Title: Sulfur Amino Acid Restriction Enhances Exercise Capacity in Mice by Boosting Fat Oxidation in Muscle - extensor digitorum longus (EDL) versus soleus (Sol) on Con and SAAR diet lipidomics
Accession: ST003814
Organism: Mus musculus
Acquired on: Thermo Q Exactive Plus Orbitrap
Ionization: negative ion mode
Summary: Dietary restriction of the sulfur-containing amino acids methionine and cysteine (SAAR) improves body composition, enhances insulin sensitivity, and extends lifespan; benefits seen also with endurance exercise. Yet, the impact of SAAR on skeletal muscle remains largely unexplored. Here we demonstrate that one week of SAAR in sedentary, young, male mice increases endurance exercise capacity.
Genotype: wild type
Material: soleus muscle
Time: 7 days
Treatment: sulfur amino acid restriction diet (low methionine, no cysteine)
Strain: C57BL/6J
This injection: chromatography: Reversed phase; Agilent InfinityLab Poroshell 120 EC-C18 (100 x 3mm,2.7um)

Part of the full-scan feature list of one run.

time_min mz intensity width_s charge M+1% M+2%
14.35 607.603 2.3e5 12 - - -
14.35 820.321 1.5e5 7 - - -
14.37 838.575 9.1e5 8 1 48 -
14.39 802.595 1.1e6 12 1 47 -
14.39 773.532 8.7e5 10 - - -
14.39 587.385 7.3e5 7 1 31 -
14.39 791.627 6.7e5 11 - - -
14.39 563.468 3.4e5 10 1 41 -
14.39 639.483 2.4e5 10 - - -
14.39 817.634 1.6e5 8 - - -
14.42 744.556 9.7e5 14 1 49 -
14.42 804.577 9.0e5 11 1 71 -
14.42 817.843 7.6e5 7 - - -
14.42 821.564 5.8e5 12 1 70 22
14.42 635.599 4.8e5 11 1 62 -
14.42 904.607 4.2e5 14 1 57 -
14.42 365.342 3.7e5 15 1 29 -
14.42 793.630 1.6e5 7 - - -
14.44 826.593 1.2e6 15 1 53 -
14.44 550.390 7.4e5 10 1 41 -
14.44 680.317 4.0e5 10 1 48 -
14.44 749.668 2.4e5 14 - - -
14.44 786.279 2.0e5 6 - - -
14.44 341.109 1.7e5 10 - - -
14.44 567.499 1.5e5 15 - - -
14.46 786.611 7.0e5 10 1 61 -
14.46 881.607 3.9e5 14 - - -
14.46 856.607 3.6e5 14 1 54 -
14.46 858.525 3.2e5 8 - - -
14.46 793.548 2.1e5 8 - - -
14.46 720.657 1.8e5 22 - - -
14.46 932.598 1.5e5 18 - - -
14.46 578.559 1.4e5 17 - - -
14.48 381.229 5.7e5 8 - - -
14.48 273.135 4.0e5 12 - - -
14.48 765.607 2.7e5 11 - - -
14.48 441.250 2.5e5 7 - - -
14.48 254.986 1.4e5 6 - - -
14.51 876.609 1.2e6 11 1 56 -
14.51 691.664 4.1e5 12 - - -
14.51 841.644 2.6e5 8 - - -
14.51 728.353 2.5e5 6 - - -
14.51 302.987 2.2e5 11 - - -
14.51 223.028 1.7e5 7 - - -
14.51 465.307 1.5e5 17 - - -
14.51 636.276 1.5e5 6 - - -
14.51 663.969 1.5e5 29 - - -
14.53 473.283 5.5e5 12 - - -
14.53 809.511 4.4e5 8 - - -
14.53 253.217 3.7e5 14 - - -
14.53 395.244 3.1e5 15 - - -
14.53 755.472 3.1e5 7 - - -
14.53 479.447 2.9e5 14 - - -
14.53 321.210 2.1e5 6 - - -
14.53 353.200 2.0e5 8 - - -
14.53 537.326 1.6e5 7 - - -
14.55 738.582 1.4e6 25 - - -
14.55 728.522 1.3e6 8 1 41 -
14.55 803.630 8.5e5 11 1 63 -
14.55 220.147 8.0e5 14 1 20 -
14.55 918.624 7.7e5 8 - - -
14.55 449.254 6.6e5 14 1 19 -
14.55 629.459 6.4e5 17 1 50 -
14.55 942.567 6.2e5 8 1 60 -
14.55 615.440 5.4e5 7 1 38 -
14.55 862.595 5.0e5 11 1 57 -
14.55 503.264 4.7e5 7 1 35 -
14.55 309.174 4.4e5 8 - - -
14.55 227.201 4.0e5 8 - - -
14.55 598.273 3.8e5 8 1 21 -
14.55 975.494 3.2e5 10 1 42 -
14.55 481.426 3.1e5 8 1 29 -
14.55 236.105 2.9e5 17 - - -
14.55 241.217 2.7e5 7 - - -
14.55 578.268 2.6e5 10 - - -
14.55 269.212 2.5e5 32 - - -
14.55 846.437 2.4e5 7 - - -
14.55 760.527 2.2e5 7 - - -
14.55 439.379 2.0e5 8 - - -
14.55 611.410 2.0e5 8 - - -
14.55 249.149 1.9e5 7 - - -
14.55 285.270 1.9e5 10 - - -
14.55 882.614 1.8e5 15 - - -
14.55 591.463 1.8e5 11 - - -
14.55 213.149 1.7e5 12 - - -
14.55 465.358 1.7e5 6 - - -
14.55 515.389 1.7e5 14 - - -
14.55 285.207 1.6e5 8 - - -
14.55 255.197 1.5e5 10 - - -
14.58 914.530 1.0e6 8 1 51 -
14.58 704.298 9.6e5 11 1 37 -
14.58 605.588 7.0e5 7 1 36 -
14.58 423.027 6.8e5 11 1 8 -
14.58 780.333 4.2e5 8 1 40 -
14.58 411.384 3.8e5 10 1 41 -
14.58 269.248 3.2e5 12 - - -
14.58 658.295 3.1e5 11 - - -
14.58 603.440 3.0e5 11 - - -
14.58 749.167 2.7e5 8 - - -
14.58 279.163 2.6e5 7 - - -
14.58 453.395 2.5e5 8 - - -
14.58 553.403 2.4e5 8 - - -
14.58 697.172 2.4e5 12 - - -
14.58 734.512 2.1e5 22 - - -
14.58 495.478 2.0e5 8 - - -
14.58 547.474 2.0e5 4 - - -
14.58 817.308 2.0e5 10 - - -
14.58 309.101 1.9e5 12 - - -
14.58 271.228 1.8e5 7 - - -
14.58 436.283 1.8e5 6 - - -
14.58 625.425 1.6e5 6 - - -
14.60 806.595 8.0e5 8 1 52 -
14.60 572.481 7.8e5 7 1 44 42
14.60 599.502 7.1e5 6 1 48 -
14.60 747.870 3.0e5 8 - - -
14.60 474.286 1.9e5 6 - - -
14.60 692.667 1.8e5 14 - - -
14.60 627.443 1.8e5 8 - - -
14.62 974.609 1.3e6 17 1 59 -
14.62 868.563 1.1e6 6 1 63 43
14.62 303.233 1.9e5 8 - - -
14.65 896.583 1.8e5 14 - - -
14.67 878.591 1.2e6 15 1 80 -
14.67 776.579 7.1e5 11 1 46 -
14.67 536.504 4.4e5 12 1 39 -
14.67 291.989 2.3e5 14 - - -
14.67 650.497 1.4e5 4 - - -
14.69 550.390 7.4e5 11 - - -
14.69 721.671 4.7e5 15 1 58 -
14.69 561.326 3.6e5 10 1 41 -
14.69 779.543 2.7e5 10 1 31 -
14.71 773.226 3.5e5 8 - - -
14.71 649.614 2.6e5 17 1 47 -
14.71 686.514 2.4e5 10 1 38 -
14.71 562.456 1.9e5 8 - - -
14.71 644.528 1.6e5 6 - - -
14.74 794.561 3.4e5 8 - - -
14.74 488.051 3.3e5 10 - - -
14.74 735.687 1.8e5 14 - - -
14.74 772.859 1.7e5 8 - - -
14.74 836.419 1.5e5 10 - - -
14.76 449.436 4.0e5 12 - - -
14.76 486.055 3.9e5 10 - - -
14.76 490.048 1.5e5 6 - - -
14.78 778.596 8.2e5 12 1 50 17
14.78 381.228 4.8e5 10 1 30 -
14.78 976.619 2.8e5 21 - - -
14.78 854.592 2.4e5 10 1 63 -
14.78 441.250 1.9e5 10 - - -
14.78 509.494 1.5e5 12 - - -
14.81 832.608 1.4e6 8 1 56 16
14.81 621.474 5.8e5 10 1 46 -
14.81 369.301 5.6e5 10 1 28 -
14.81 762.538 5.6e5 6 - - -
14.81 926.608 3.9e5 7 1 57 -
14.81 950.609 3.0e5 8 1 87 -
14.81 891.729 2.7e5 6 - - -
14.81 872.580 2.3e5 8 - - -
14.81 817.555 2.1e5 12 - - -
14.81 747.687 1.8e5 15 - - -
14.81 865.581 1.8e5 7 - - -
14.81 830.531 1.6e5 6 - - -
14.81 867.660 1.5e5 10 - - -
14.81 294.179 1.5e5 7 - - -
14.83 715.607 1.3e6 7 - - -
14.83 858.565 1.1e6 10 - - -
14.83 720.356 5.7e5 8 1 36 -
14.83 802.594 5.6e5 7 1 42 -
14.83 840.554 5.3e5 8 1 69 -
14.83 691.661 2.9e5 11 1 51 -
14.83 551.341 2.9e5 10 - - -
14.83 722.585 2.5e5 8 - - -
14.83 705.676 2.0e5 8 - - -
14.83 799.691 1.8e5 8 - - -
14.83 563.431 1.7e5 8 - - -
14.83 661.614 1.6e5 8 - - -
14.83 700.623 1.6e5 7 - - -
14.83 495.441 1.6e5 11 - - -
14.83 701.617 1.4e5 10 - - -
14.83 804.293 1.4e5 10 - - -
14.85 770.570 3.7e5 15 1 64 -
14.85 707.656 3.5e5 17 1 50 -
14.85 797.604 2.5e5 8 - - -
14.85 647.488 2.1e5 7 1 56 -
14.88 804.611 1.1e6 14 1 47 -
14.88 619.602 3.7e5 17 - - -
14.88 890.639 3.4e5 10 1 48 -
14.88 976.716 2.8e5 15 - - -
14.88 627.304 2.2e5 7 - - -
14.88 531.441 1.9e5 7 - - -
14.88 597.473 1.7e5 10 - - -
14.88 493.462 1.5e5 15 - - -
14.90 625.517 6.4e5 10 1 36 -
14.90 503.265 4.2e5 11 - - -
14.90 845.460 4.0e5 10 1 50 60
14.90 968.419 2.9e5 12 - - -
14.90 598.497 2.8e5 10 - - -
14.90 967.420 1.9e5 12 - - -
14.90 965.421 1.7e5 11 - - -
14.90 562.520 1.5e5 8 - - -
